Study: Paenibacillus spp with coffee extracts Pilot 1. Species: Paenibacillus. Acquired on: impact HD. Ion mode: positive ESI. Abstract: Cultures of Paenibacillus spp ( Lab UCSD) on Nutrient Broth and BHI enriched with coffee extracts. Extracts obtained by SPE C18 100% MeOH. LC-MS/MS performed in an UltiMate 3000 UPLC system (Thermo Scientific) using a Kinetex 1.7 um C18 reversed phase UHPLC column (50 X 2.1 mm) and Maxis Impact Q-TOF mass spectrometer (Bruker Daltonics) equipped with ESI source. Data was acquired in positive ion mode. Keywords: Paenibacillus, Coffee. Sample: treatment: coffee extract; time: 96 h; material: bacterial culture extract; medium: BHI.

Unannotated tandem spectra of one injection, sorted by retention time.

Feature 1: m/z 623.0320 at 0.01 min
125.9581,47 269.9202,51 289.9269,79 290.9120,57 329.9453,59 331.9412,144 351.9493,100 353.9446,49 373.9525,50 393.9613,254 395.9582,48 413.9695,167 415.9644,131 455.9818,237 457.9785,70 475.9884,273 477.9846,402 478.9818,49 540.0036,999 541.0055,105 558.0153,348 623.0316,914

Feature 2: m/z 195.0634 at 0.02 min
72.8942,61 83.0197,88 98.0217,67 109.0031,65 110.0354,299 123.0092,135 124.0780,45 132.9256,203 138.0347,999 139.0376,52 142.9234,60 150.9389,269 154.0450,130 195.0637,269

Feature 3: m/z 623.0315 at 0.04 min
269.9197,57 287.9310,49 289.9284,92 291.9231,49 329.9457,48 331.9411,149 333.9370,49 351.9492,96 352.9327,46 353.9445,56 373.9538,49 393.9613,264 413.9685,163 415.9652,141 455.9825,225 457.9769,57 475.9886,237 477.9840,407 540.0034,999 541.0056,99 558.0144,345 623.0320,835

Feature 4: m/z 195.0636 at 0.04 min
70.0210,61 70.9140,47 72.8935,80 83.0193,84 98.0208,60 109.0046,40 110.0351,272 123.0092,165 132.9256,232 138.0348,999 139.0359,56 142.9227,73 150.9392,234 154.0449,118 195.0634,248

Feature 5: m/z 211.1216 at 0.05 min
70.0209,615 72.0003,105 72.8932,78 90.9079,76 98.0215,553 114.0570,273 127.0540,77 130.9703,78 132.9268,80 138.0971,999 139.0954,63 142.9249,79 148.9446,116 150.9402,245 153.0395,59 154.0458,834 155.0516,86 155.1234,178 166.0952,87 167.1265,58 183.1244,276 211.1213,519

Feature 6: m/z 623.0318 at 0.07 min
125.9579,48 269.9196,47 287.9319,61 289.9287,81 290.9120,51 291.9240,47 331.9411,129 333.9374,47 351.9493,92 353.9453,47 393.9624,241 395.9572,55 413.9694,158 415.9644,137 455.9816,209 457.9783,65 475.9883,247 477.9840,379 540.0034,999 541.0061,88 558.0146,340 623.0321,864

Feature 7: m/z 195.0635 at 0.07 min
70.0213,77 70.9146,49 72.8930,54 83.0191,87 98.0214,41 109.0030,64 110.0353,239 123.0091,139 132.9256,197 138.0347,999 139.0379,72 142.9228,66 150.9382,172 154.0445,80 155.9452,42 195.0634,303

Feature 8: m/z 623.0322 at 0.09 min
269.9195,51 287.9323,50 289.9278,88 290.9119,52 291.9231,54 331.9419,148 333.9381,53 351.9495,106 353.9448,60 373.9549,51 393.9620,240 395.9578,55 413.9698,171 415.9635,154 455.9814,217 457.9774,52 475.9890,249 477.9846,411 540.0037,999 541.0058,103 558.0143,342 623.0319,909

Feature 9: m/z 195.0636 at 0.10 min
70.0214,55 72.8934,68 83.0193,93 110.0356,270 123.0087,178 124.0787,57 132.9259,248 138.0348,999 139.0381,62 150.9388,211 154.0459,93 195.0633,281

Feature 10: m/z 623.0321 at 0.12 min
125.9579,51 269.9197,58 287.9322,55 289.9268,80 290.9123,62 291.9248,47 329.9445,48 331.9411,158 351.9489,88 353.9442,60 373.9555,55 393.9617,257 413.9689,167 415.9640,150 455.9818,232 457.9787,64 475.9891,280 477.9843,375 540.0032,999 541.0059,110 558.0156,364 623.0314,890

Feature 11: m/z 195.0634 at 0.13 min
70.0212,56 70.9141,46 72.8938,63 83.0187,49 98.0220,50 109.0026,68 110.0352,267 123.0090,200 124.0786,53 132.9260,187 138.0349,999 139.0375,65 150.9392,181 154.0441,112 195.0638,271

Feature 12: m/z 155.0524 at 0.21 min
70.0205,60 70.8974,61 70.9139,210 71.8967,47 72.8936,999 73.8943,45 82.0253,49 90.9082,259 100.9055,89 108.9215,51 114.9131,44 130.9304,66 131.9319,51 132.9257,526 142.9231,145 149.9421,42 150.9387,436 155.0517,61

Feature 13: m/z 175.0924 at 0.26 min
70.0208,999 70.9136,95 71.0227,43 72.8934,214 84.0397,80 90.8627,41 90.9074,75 98.9379,91 114.0188,48 116.0356,52 130.0650,122 132.9262,258 142.9232,81 150.9384,228

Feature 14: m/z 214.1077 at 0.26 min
70.0211,100 70.9138,103 72.8939,159 84.0396,48 84.9991,228 90.9076,70 98.0217,457 111.9484,82 112.9986,87 114.9121,157 127.0536,529 130.9304,69 132.9261,999 142.9232,241 148.9441,73 149.9414,55 150.9393,942 155.0521,726 155.9451,142 168.9523,151 173.9580,116 214.1067,48

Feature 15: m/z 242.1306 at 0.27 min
84.0400,185 86.0191,178 98.9375,203 100.9705,44 112.0388,59 114.0198,46 116.9510,56 118.9840,60 134.0646,56 141.0347,999 142.0375,55 155.0529,51 169.0340,112 170.0416,339 179.0919,54 185.0676,70 197.1044,122 225.1019,755 226.1070,97 242.1312,71

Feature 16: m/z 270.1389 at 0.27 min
86.0195,45 98.0220,57 120.0462,51 141.0346,229 165.0744,227 183.0871,173 210.1009,93 211.0851,999 212.0883,79 270.1385,105

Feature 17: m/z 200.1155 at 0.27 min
70.0207,63 72.8934,56 84.0397,92 98.9370,999 99.0168,130 112.9995,46 116.9507,527 128.0243,52 132.9247,70 133.9279,50 134.9642,204 150.9391,64 152.9789,54

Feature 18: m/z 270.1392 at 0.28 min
86.0191,52 98.0219,63 120.0465,68 141.0347,256 165.0745,218 183.0873,158 210.1007,58 211.0852,999 212.0882,74 270.1385,85

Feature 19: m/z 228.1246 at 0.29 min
70.0214,49 98.0219,368 99.0169,233 110.0356,44 124.0426,56 141.0710,999 169.0698,778 170.0734,55 211.0964,46 228.1235,58

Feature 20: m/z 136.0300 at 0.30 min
91.0143,55 91.9846,264 94.0009,126 109.0144,74 109.9992,112 119.0007,999 120.0034,56 136.0296,437

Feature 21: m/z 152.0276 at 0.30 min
70.0217,40 72.8942,69 94.0270,50 106.0294,47 106.9994,74 109.9988,582 128.0117,83 134.0274,169 134.9981,999 136.0002,86 152.0266,174

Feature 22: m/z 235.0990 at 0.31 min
70.0211,50 81.0029,46 82.0111,89 83.0188,76 93.0055,73 110.0352,999 111.0387,42 121.0058,45 154.0443,56 162.0742,138 166.0333,42 207.1013,54 217.0869,69 235.0984,331

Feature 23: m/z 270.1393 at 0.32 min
86.0196,50 98.0218,55 110.0355,94 120.0462,46 141.0350,247 165.0746,252 183.0875,144 193.0732,55 210.1007,59 211.0854,999 212.0880,85 270.1388,87

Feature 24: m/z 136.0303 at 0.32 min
91.0143,64 91.9855,167 94.0014,93 109.0136,51 109.9998,50 119.0007,999 120.0037,72 136.0298,311

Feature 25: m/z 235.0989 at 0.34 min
70.0209,46 82.0114,79 83.0187,59 93.0052,72 110.0350,999 121.0059,46 128.0159,52 146.0296,164 154.0444,51 162.0746,135 207.1012,60 217.0872,86 235.0987,358

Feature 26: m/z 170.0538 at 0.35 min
70.0211,110 91.0149,50 96.0420,45 106.0277,68 124.0411,77 134.0280,999 135.0310,52 152.0396,161

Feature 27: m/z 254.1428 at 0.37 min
98.0219,154 98.9374,64 122.0628,43 125.0374,233 167.0902,441 194.1044,119 195.0885,999 196.0920,90 254.1420,87

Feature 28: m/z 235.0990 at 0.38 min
70.0206,73 82.0123,49 83.0197,55 84.0401,73 93.0052,50 98.9378,81 110.0355,999 111.0378,40 116.9505,42 128.0166,50 129.0692,50 132.9256,210 134.9638,50 146.0292,185 150.9390,154 154.0443,59 162.0740,138 166.0336,42 207.1013,65 217.0872,50 235.0993,296

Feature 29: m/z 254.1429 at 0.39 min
70.0210,51 98.0218,129 125.0375,267 167.0904,357 194.1046,54 195.0886,999 196.0915,87 254.1427,65

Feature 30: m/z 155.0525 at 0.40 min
70.0208,999 72.8941,197 82.0239,606 83.0315,77 84.9990,214 90.9068,48 98.0214,100 99.0540,153 110.0239,64 125.0370,42 127.0531,421 132.9263,142 138.0234,47 150.9381,83 153.0370,78 155.0527,927
